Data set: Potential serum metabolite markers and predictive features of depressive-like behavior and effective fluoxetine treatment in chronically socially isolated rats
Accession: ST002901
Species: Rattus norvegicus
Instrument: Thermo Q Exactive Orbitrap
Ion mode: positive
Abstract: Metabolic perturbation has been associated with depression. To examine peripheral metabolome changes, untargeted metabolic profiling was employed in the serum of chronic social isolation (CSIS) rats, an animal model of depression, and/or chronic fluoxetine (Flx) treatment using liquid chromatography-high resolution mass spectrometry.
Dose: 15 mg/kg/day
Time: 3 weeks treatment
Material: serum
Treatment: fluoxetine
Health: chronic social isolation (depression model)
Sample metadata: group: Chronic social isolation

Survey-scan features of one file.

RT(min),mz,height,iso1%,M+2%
2.03,226.0617,1.5e5,-,-
2.03,116.0571,1.1e5,-,-
2.03,179.0543,1.1e5,-,-
2.03,179.0530,1.1e5,-,-
2.03,83.0680,9.8e4,-,-
2.03,179.0434,9.6e4,-,-
2.03,138.0095,9.5e4,-,-
2.03,101.0372,8.9e4,-,-
2.03,89.0377,8.5e4,-,-
2.03,142.0648,7.6e4,-,-
2.03,246.0648,7.5e4,-,-
2.03,156.0804,7.4e4,-,-
2.03,127.0534,6.1e4,-,-
2.03,98.9992,5.8e4,-,-
2.03,67.0291,5.5e4,-,-
2.03,223.0750,5.5e4,-,-
2.09,128.0617,9.0e5,11,-
2.09,151.0305,8.3e5,9,31
2.09,248.0829,6.2e5,13,29
2.09,141.0098,5.8e5,-,-
2.09,129.0695,5.2e5,10,-
2.09,115.0538,5.1e5,-,-
2.09,140.0258,4.9e5,-,-
2.09,164.0735,4.1e5,-,-
2.09,520.3305,3.1e5,-,-
2.09,128.0815,2.5e5,-,-
2.09,144.0929,2.2e5,-,-
2.09,486.1773,2.0e5,-,-
2.09,130.0774,2.0e5,17,-
2.09,209.0434,1.6e5,-,-
2.09,144.0565,1.4e5,-,-
2.09,137.0143,1.1e5,-,-
2.09,371.1174,1.0e5,-,-
2.09,141.0694,8.8e4,-,-
2.09,171.0799,7.7e4,-,-
2.09,167.0385,7.6e4,-,-
2.09,221.1281,6.8e4,-,-
2.09,67.0535,3.5e4,-,-
2.14,104.1067,1.1e6,-,-
2.14,225.0808,9.5e5,-,-
2.14,224.0922,8.8e5,18,-
2.14,60.0445,6.1e5,4,-
2.14,224.0979,5.3e5,-,-
2.14,224.0651,4.3e5,-,-
2.14,136.0614,3.7e5,-,-
2.14,227.0778,3.2e5,-,-
2.14,219.1735,3.0e5,-,-
2.14,167.0731,3.0e5,-,-
2.14,170.0807,2.9e5,-,-
2.14,447.1582,2.9e5,32,62
2.14,390.1486,2.7e5,-,-
2.14,224.0618,2.6e5,-,-
2.14,207.0649,2.3e5,-,-
2.14,116.0616,2.1e5,-,-
2.14,224.1075,2.0e5,-,-
2.14,178.0414,1.6e5,-,-
2.14,285.0969,1.6e5,-,-
2.14,140.9912,1.5e5,-,-
2.14,207.0697,1.4e5,-,-
2.14,142.0229,1.3e5,-,-
2.14,224.1174,1.2e5,-,-
2.14,114.0102,1.1e5,-,-
2.14,170.0960,9.9e4,-,-
2.14,542.8223,8.2e4,-,-
2.14,462.2891,7.2e4,-,-
2.14,205.0408,7.0e4,-,-
2.14,143.0726,6.3e4,-,-
2.14,77.0375,6.2e4,-,-
2.14,75.0219,5.9e4,-,-
2.14,83.0805,5.7e4,-,-
2.14,256.2992,5.2e4,-,-
2.14,125.0073,4.8e4,-,-
2.14,110.0198,3.8e4,-,-
2.19,66.0338,8.2e4,-,-
2.19,128.1066,3.5e4,-,-
2.25,83.0687,8.5e4,-,-
2.25,83.0403,7.0e4,-,-
2.25,109.0713,3.8e4,-,-
2.30,564.3574,2.3e5,-,-
2.30,226.1431,9.9e4,-,-
2.30,168.1015,6.4e4,-,-
2.30,131.1621,4.3e4,-,-
2.30,142.1224,2.4e4,-,-
2.35,141.1019,2.4e5,-,-
2.35,295.1642,1.8e5,-,-
2.35,145.0968,1.2e5,-,-
2.35,313.1745,9.4e4,-,-
2.35,244.1173,8.2e4,-,-
2.35,182.9847,7.0e4,-,-
2.35,141.1132,4.1e4,-,-
2.35,322.1307,3.1e4,-,-
2.35,178.0688,2.8e4,-,-
2.35,71.0127,2.5e4,-,-
2.35,199.1799,2.0e4,-,-
2.41,88.0391,5.3e5,-,-
2.41,231.1332,4.5e5,-,-
2.41,134.0808,2.8e5,-,-
2.41,160.0965,2.7e5,-,-
2.41,386.1353,1.9e5,19,30
2.41,148.0965,1.0e5,-,-
2.41,125.0706,9.4e4,-,-
2.41,239.1480,8.8e4,-,-
2.41,454.2087,8.4e4,-,-
2.41,209.0915,8.4e4,-,-
2.41,248.1132,6.2e4,-,-
2.41,256.1748,6.0e4,-,-
2.41,269.1487,5.9e4,-,-
2.41,145.0491,5.2e4,-,-
2.41,147.0913,5.1e4,-,-
2.41,235.0891,3.8e4,-,-
2.41,887.5599,2.9e4,-,-
2.41,876.5563,2.6e4,-,-
2.41,167.0811,2.4e4,-,-
2.41,326.3771,2.0e4,-,-
2.46,146.0808,1.4e6,-,-
2.46,217.1178,8.3e5,-,-
2.46,261.1437,4.1e5,-,-
2.46,74.0963,4.0e5,-,-
2.46,198.0756,3.0e5,9,-
2.46,128.0703,2.8e5,-,-
2.46,195.0760,2.5e5,-,-
2.46,212.1024,2.1e5,-,-
2.46,223.1435,1.9e5,-,-
2.46,241.1539,1.3e5,-,-
2.46,440.1935,1.1e5,-,-
2.46,112.0754,1.0e5,-,-
2.46,157.0968,7.4e4,-,-
2.46,292.0839,6.3e4,-,-
2.46,172.0963,5.6e4,-,-
2.46,175.1074,5.2e4,-,-
2.46,189.1229,4.7e4,-,-
2.46,484.2192,4.3e4,-,-
2.46,151.0962,3.8e4,-,-
2.46,169.0967,3.5e4,-,-
2.46,214.1069,3.3e4,-,-
2.46,534.3097,3.1e4,-,-
2.46,71.0603,3.1e4,-,-
2.46,294.2266,2.8e4,-,-
2.46,129.1020,2.5e4,-,-
2.46,86.0233,2.4e4,-,-
2.46,137.0707,2.1e4,-,-
2.46,218.1017,2.0e4,-,-
2.52,110.0598,8.0e5,-,-
2.52,190.0164,6.5e5,-,-
2.52,167.0733,3.4e5,-,-
2.52,281.1487,2.3e5,15,-
2.52,96.0441,9.1e4,-,-
2.52,202.1069,8.8e4,-,-
2.52,242.0750,6.9e4,-,-
2.52,126.0547,6.2e4,-,-
2.52,627.5327,5.5e4,54,-
2.52,234.1693,4.9e4,-,-
2.52,262.1276,4.8e4,-,-
2.52,510.2678,4.3e4,-,-
2.52,216.1224,4.0e4,-,-
2.52,217.0967,4.0e4,-,-
2.52,149.0707,2.9e4,-,-
2.52,83.0714,2.7e4,-,-
2.52,176.0372,2.7e4,-,-
2.52,96.0572,2.1e4,-,-
2.57,307.0737,2.9e5,-,-
2.57,264.1434,1.3e5,-,-
2.57,608.3835,1.3e5,-,-
2.57,250.1465,1.3e5,-,-
2.57,161.0917,1.2e5,-,-
2.57,112.0503,1.1e5,-,-
2.57,229.1177,7.8e4,-,-
2.57,245.1125,7.1e4,-,-
2.57,369.3510,3.7e4,-,-
2.57,234.0789,3.4e4,-,-
2.57,241.0814,3.1e4,-,-
2.57,168.1226,2.4e4,-,-
2.57,127.0862,1.9e4,-,-
2.63,140.0703,1.8e5,-,-
2.63,267.0967,1.7e5,-,-
2.63,168.0764,1.6e5,-,-
2.63,626.4612,1.5e5,-,-
2.63,340.1568,9.6e4,-,-
2.63,183.0761,9.0e4,-,-
2.63,120.0805,7.6e4,-,-
2.63,250.1278,6.7e4,-,-
2.63,237.1049,5.8e4,-,-
2.63,126.0659,5.6e4,-,-
2.63,171.1376,4.3e4,-,-
2.63,284.2212,4.3e4,-,-
2.63,81.0471,3.9e4,-,-
2.63,85.0395,3.7e4,-,-
2.63,304.1567,3.2e4,-,-
2.63,371.3699,3.1e4,-,-
2.63,200.1641,2.0e4,-,-
2.69,132.0475,5.4e5,-,-
2.69,108.0475,4.2e5,-,-
2.69,90.0370,3.8e5,-,-
2.69,373.1336,2.9e5,-,-
2.69,172.0399,2.1e5,-,-
2.69,113.0343,1.2e5,-,-
2.69,375.1303,1.0e5,-,-
2.69,210.1483,9.7e4,-,-
2.69,258.0787,8.9e4,-,-
2.69,212.1486,3.3e4,-,-
2.69,222.1135,3.2e4,-,-
2.69,102.0547,3.0e4,-,-
2.69,578.3362,2.6e4,-,-
2.69,97.0394,2.6e4,-,-
2.74,129.0656,1.4e6,-,-
2.74,402.1301,5.5e5,-,-
2.74,127.0387,5.2e5,-,-
2.74,598.4298,3.2e5,43,-
2.74,83.0641,1.9e5,-,-
2.74,404.1272,1.8e5,-,-
2.74,228.1953,1.2e5,-,-
2.74,150.0543,8.7e4,-,-
2.74,83.0694,5.0e4,-,-
2.74,480.2116,3.0e4,-,-
2.80,400.1145,1.3e6,17,-
2.80,83.0627,5.6e5,-,-
2.80,144.0652,5.1e5,-,-
2.80,245.0945,3.8e5,-,-
2.80,251.0841,3.6e5,-,-
2.80,188.0914,2.7e5,-,-
2.80,255.1330,2.3e5,-,-
2.80,181.0967,2.2e5,-,-
2.80,147.0549,2.1e5,-,-
2.80,208.0965,1.9e5,-,-
2.80,206.1017,1.4e5,-,-
2.80,124.0754,1.3e5,-,-
2.80,152.0702,1.2e5,-,-
2.80,162.0754,9.2e4,-,-
2.80,199.1073,8.9e4,-,-
2.80,168.0650,8.1e4,-,-
2.80,204.1589,7.4e4,-,-
2.80,174.0758,7.2e4,-,-
2.80,220.1178,4.7e4,-,-
2.80,133.1049,4.3e4,-,-
2.85,144.9818,1.1e6,-,-
2.85,195.1123,7.6e5,-,-
2.85,146.9800,5.9e5,-,-
2.85,166.0490,5.5e5,-,-
2.85,414.1299,4.5e5,-,-
2.85,146.0597,2.7e5,-,-
2.85,416.1267,1.5e5,-,-
2.85,148.0395,1.4e5,-,-
2.85,85.0669,7.2e4,-,-
2.85,82.0416,4.3e4,-,-
2.91,148.0753,2.1e5,-,-
2.96,217.1176,1.3e6,-,-
2.96,130.0496,1.1e6,-,-
2.96,751.2013,9.3e5,-,-
2.96,456.2062,5.7e5,-,-
2.96,83.0683,8.4e4,-,-
3.01,116.0607,4.4e5,-,-
3.01,137.0135,2.3e5,-,-
3.07,238.0755,1.5e6,-,-
3.07,240.0791,1.2e6,-,-
3.07,317.0612,1.2e6,-,-
3.07,477.1867,6.3e5,29,-
3.07,357.1561,5.5e5,-,-
3.07,138.9942,5.3e5,-,-
3.07,237.0910,4.8e5,-,-
3.07,91.0525,4.1e5,-,-
3.07,172.0878,3.4e5,-,-
3.07,138.0092,2.5e5,-,-
3.07,250.0794,2.2e5,-,-
3.07,185.1197,1.6e5,-,-
3.07,181.0545,1.5e5,-,-
3.12,151.0305,1.5e6,15,32
3.12,60.0230,1.3e6,-,-
3.12,153.0694,1.2e6,17,-
3.12,475.1897,1.1e6,-,-
3.12,140.0258,1.0e6,-,-
3.12,141.0098,1.0e6,-,-
3.12,116.0611,9.9e5,-,-
3.12,143.0852,6.5e5,-,-
3.12,118.0648,5.3e5,-,-
3.12,130.0774,5.2e5,-,-
3.12,144.0930,5.0e5,-,-
3.12,177.0461,4.6e5,-,-
3.12,251.1208,3.3e5,-,-
3.12,143.0070,3.2e5,-,-
3.12,101.0373,3.2e5,-,-
3.12,149.0145,3.0e5,-,-
3.12,167.0385,2.4e5,-,-
3.12,156.0804,2.2e5,-,-
3.12,127.0531,2.2e5,-,-
3.12,116.0574,2.1e5,-,-
3.12,91.9500,1.9e5,-,-
3.12,182.0363,1.8e5,-,-
3.12,154.0415,1.8e5,-,-
3.12,77.0375,1.7e5,-,-
3.12,144.0564,1.7e5,-,-
3.12,67.0531,1.7e5,-,-
3.12,115.0479,1.6e5,-,-
3.12,144.0884,1.4e5,-,-
3.12,130.0649,1.4e5,-,-
3.18,239.0892,1.4e6,-,-
3.18,129.0695,1.3e6,10,-
3.18,115.0532,1.2e6,-,-
3.18,115.0541,1.1e6,-,-
3.18,168.0805,8.3e5,-,-
3.18,154.0773,8.0e5,-,-
3.18,125.0103,4.7e5,-,-
3.18,240.1321,4.2e5,-,-
3.18,114.0102,3.5e5,-,-
3.18,142.0229,3.4e5,-,-
3.18,60.2738,2.4e5,-,-
3.18,152.0616,2.2e5,-,-
3.18,89.0376,1.8e5,-,-
3.18,67.0536,1.6e5,-,-
3.18,191.0617,1.3e5,-,-
3.18,127.0075,1.3e5,-,-
3.23,267.1151,5.6e5,-,-
3.23,248.0829,4.3e5,-,-
3.23,725.2035,4.1e5,-,-
3.23,82.0479,2.6e5,-,-
3.23,719.1921,2.4e5,-,-
3.23,125.0090,1.7e5,-,-
3.28,61.0397,1.6e6,-,-
3.28,84.0572,8.0e5,-,-
3.28,346.3092,7.8e5,-,-
3.28,374.3401,4.2e5,-,-
3.34,137.0455,6.0e5,-,-
3.34,376.3561,1.5e5,-,-
3.39,152.0702,2.8e5,-,-
3.45,640.4401,7.7e5,38,-
3.45,120.0653,3.0e5,-,-
3.45,170.1171,2.8e5,-,-
3.45,348.3248,2.6e5,29,-
3.50,284.3303,9.2e5,-,-
3.50,280.0475,4.2e5,-,-
3.50,227.1019,4.1e5,-,-
3.50,102.0693,3.9e5,-,-
3.50,267.1333,2.7e5,-,-
3.50,350.2678,2.4e5,-,-
3.50,250.4583,2.2e5,-,-
3.50,335.0210,2.1e5,-,-
3.50,204.0862,2.1e5,-,-
3.50,414.1301,2.0e5,-,-
3.50,188.0915,1.3e5,-,-
3.50,206.1018,9.7e4,-,-
3.50,429.3709,9.2e4,-,-
3.50,70.0651,9.1e4,-,-
3.50,146.0808,9.1e4,-,-
3.50,208.0966,9.0e4,-,-
3.50,228.1955,8.5e4,-,-
3.55,206.0726,1.3e6,-,-
3.55,61.0374,1.1e6,-,-
3.55,103.0630,8.9e5,-,-
3.55,219.1737,5.1e5,23,-
3.55,79.0501,1.2e5,-,-
3.55,110.0198,6.3e4,-,-
3.55,128.1067,4.1e4,-,-
3.61,363.2087,5.1e5,-,-
3.61,102.0697,4.9e5,-,-
3.61,61.0457,4.3e5,-,-
3.61,61.0275,2.6e5,-,-
3.61,182.0621,2.5e5,-,-
3.61,170.0809,6.7e4,-,-
3.61,132.0554,6.2e4,-,-
3.66,139.0499,9.1e5,-,-
3.66,286.3096,7.1e5,-,-
3.66,294.0631,6.7e5,-,-
3.66,253.0479,5.7e5,-,-
3.66,342.3355,5.5e5,-,-
3.66,366.3353,4.0e5,-,-
3.66,244.1902,3.1e5,-,-
3.66,370.3668,3.1e5,-,-
3.66,390.3350,2.4e5,-,-
3.66,244.0270,2.2e5,-,-
3.66,102.1275,1.8e5,-,-
3.66,283.1027,1.7e5,-,-
3.66,90.0911,1.5e5,-,-
3.66,320.2933,1.3e5,-,-
3.66,194.1173,1.1e5,-,-
3.66,171.1487,9.4e4,-,-
3.66,146.0597,4.7e4,-,-
3.71,151.0611,7.5e5,-,-
3.71,144.0652,6.7e5,-,-
3.71,299.1592,4.1e5,-,-
3.71,281.1485,3.4e5,-,-
3.71,88.0755,1.8e5,-,-
3.71,214.1071,7.9e4,-,-
3.77,83.0576,5.7e5,-,-
3.77,174.0759,2.6e5,-,-
3.77,67.0417,2.5e5,-,-
3.82,144.9818,1.5e6,-,-
3.82,148.0423,7.1e5,-,-
3.82,64.0158,4.7e5,-,-
3.82,150.0547,4.3e5,-,-
3.82,122.0962,2.5e5,-,-
3.82,149.0707,2.0e5,-,-
3.88,221.0865,1.0e6,-,-
3.88,221.1976,1.0e6,-,-
3.88,77.0376,8.9e5,-,-
3.88,71.9892,5.7e5,-,-
3.88,225.1055,3.6e5,-,-
3.88,79.0533,3.6e5,-,-
3.88,121.0880,3.3e5,-,-
3.88,126.0547,2.0e5,-,-
3.88,101.0707,1.5e5,-,-
3.93,224.1032,8.3e5,-,-
